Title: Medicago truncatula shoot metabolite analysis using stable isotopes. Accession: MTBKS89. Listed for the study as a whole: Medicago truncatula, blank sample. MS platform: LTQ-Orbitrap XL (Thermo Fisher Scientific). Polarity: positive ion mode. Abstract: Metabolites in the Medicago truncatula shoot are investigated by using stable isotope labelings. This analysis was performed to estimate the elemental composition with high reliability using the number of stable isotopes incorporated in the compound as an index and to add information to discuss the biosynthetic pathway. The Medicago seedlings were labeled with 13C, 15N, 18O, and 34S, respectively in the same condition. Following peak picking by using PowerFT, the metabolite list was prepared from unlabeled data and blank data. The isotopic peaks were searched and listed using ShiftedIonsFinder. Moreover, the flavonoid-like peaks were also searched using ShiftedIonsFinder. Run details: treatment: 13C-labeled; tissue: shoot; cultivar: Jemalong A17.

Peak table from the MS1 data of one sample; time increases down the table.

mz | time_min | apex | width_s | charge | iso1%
761.661 | 53.16 | 1.7e5 | 33 | - | -
732.564 | 53.29 | 2.2e5 | 36 | 1 | 60
633.525 | 53.37 | 3.5e5 | 17 | - | -
631.518 | 53.37 | 2.2e5 | 17 | - | -
652.539 | 53.37 | 1.6e5 | 17 | - | -
651.535 | 53.37 | 1.6e5 | 17 | - | -
650.532 | 53.37 | 1.5e5 | 17 | - | -
653.542 | 53.37 | 1.2e5 | 17 | - | -
634.528 | 53.40 | 3.5e5 | 17 | - | -
632.521 | 53.40 | 2.9e5 | 17 | - | -
635.531 | 53.40 | 2.8e5 | 17 | 1 | 66
630.515 | 53.40 | 1.5e5 | 17 | - | -
698.500 | 53.40 | 1.2e5 | 21 | 1 | 43
429.374 | 53.68 | 3.5e5 | 40 | 1 | 26
430.382 | 53.84 | 1.4e5 | 26 | 1 | 37
839.660 | 54.04 | 1.3e5 | 58 | 1 | 44
831.694 | 54.08 | 6.1e5 | 53 | - | -
832.698 | 54.12 | 5.6e5 | 48 | 1 | 73
649.605 | 54.20 | 1.6e5 | 31 | 1 | 48
856.715 | 54.24 | 5.6e5 | 27 | - | -
855.712 | 54.24 | 4.2e5 | 27 | - | -
854.709 | 54.24 | 2.8e5 | 27 | - | -
646.594 | 54.24 | 2.8e5 | 31 | - | -
647.598 | 54.24 | 2.8e5 | 36 | - | -
645.591 | 54.24 | 2.5e5 | 36 | - | -
648.601 | 54.24 | 2.3e5 | 31 | - | -
644.588 | 54.24 | 2.0e5 | 34 | - | -
853.705 | 54.24 | 1.9e5 | 27 | - | -
643.584 | 54.24 | 1.5e5 | 36 | - | -
852.702 | 54.24 | 1.3e5 | 27 | - | -
829.688 | 54.52 | 5.8e5 | 50 | - | -
827.681 | 54.52 | 3.4e5 | 50 | - | -
826.678 | 54.52 | 2.5e5 | 50 | - | -
825.674 | 54.52 | 1.6e5 | 50 | - | -
828.684 | 54.56 | 4.7e5 | 50 | - | -
835.646 | 54.56 | 3.5e5 | 34 | - | -
836.650 | 54.56 | 3.5e5 | 34 | 1 | 84
834.643 | 54.56 | 3.0e5 | 34 | - | -
833.640 | 54.56 | 2.7e5 | 31 | - | -
832.636 | 54.56 | 1.8e5 | 36 | - | -
831.633 | 54.56 | 1.4e5 | 36 | - | -
256.264 | 54.75 | 3.9e5 | 17 | 1 | 17
849.626 | 55.08 | 2.5e5 | 18 | - | -
850.629 | 55.08 | 2.3e5 | 18 | - | -
851.632 | 55.08 | 2.3e5 | 21 | 1 | 67
848.622 | 55.08 | 2.0e5 | 21 | - | -
1026.322 | 55.08 | 2.0e5 | 58 | 1 | 93
999.291 | 55.08 | 1.5e5 | 53 | - | -
847.619 | 55.08 | 1.5e5 | 18 | - | -
845.673 | 55.08 | 1.2e5 | 21 | - | -
844.670 | 55.08 | 1.2e5 | 21 | - | -
846.616 | 55.08 | 1.2e5 | 18 | - | -
708.513 | 55.11 | 1.3e5 | 150 | 1 | 41
1028.320 | 55.26 | 1.2e5 | 58 | - | -
679.550 | 55.29 | 2.0e5 | 29 | - | -
998.290 | 55.29 | 1.9e5 | 58 | - | -
1000.289 | 55.29 | 1.2e5 | 51 | - | -
628.196 | 55.40 | 4.7e5 | 13 | 1 | 39
656.227 | 55.40 | 1.7e5 | 11 | 1 | 36
798.610 | 55.93 | 5.3e5 | 40 | 1 | 47
803.566 | 55.93 | 5.0e5 | 42 | 1 | 51
850.253 | 55.93 | 1.2e5 | 27 | 1 | 63
776.234 | 56.01 | 2.1e5 | 20 | 1 | 56
804.265 | 56.01 | 1.3e5 | 20 | 1 | 59
282.280 | 56.05 | 3.0e5 | 20 | 1 | 20
602.543 | 56.63 | 1.3e5 | 29 | - | -
603.547 | 56.63 | 1.2e5 | 29 | - | -
601.540 | 56.67 | 1.2e5 | 29 | - | -
585.540 | 56.67 | 1.2e5 | 19 | - | -
1171.793 | 56.91 | 1.7e5 | 9 | - | -
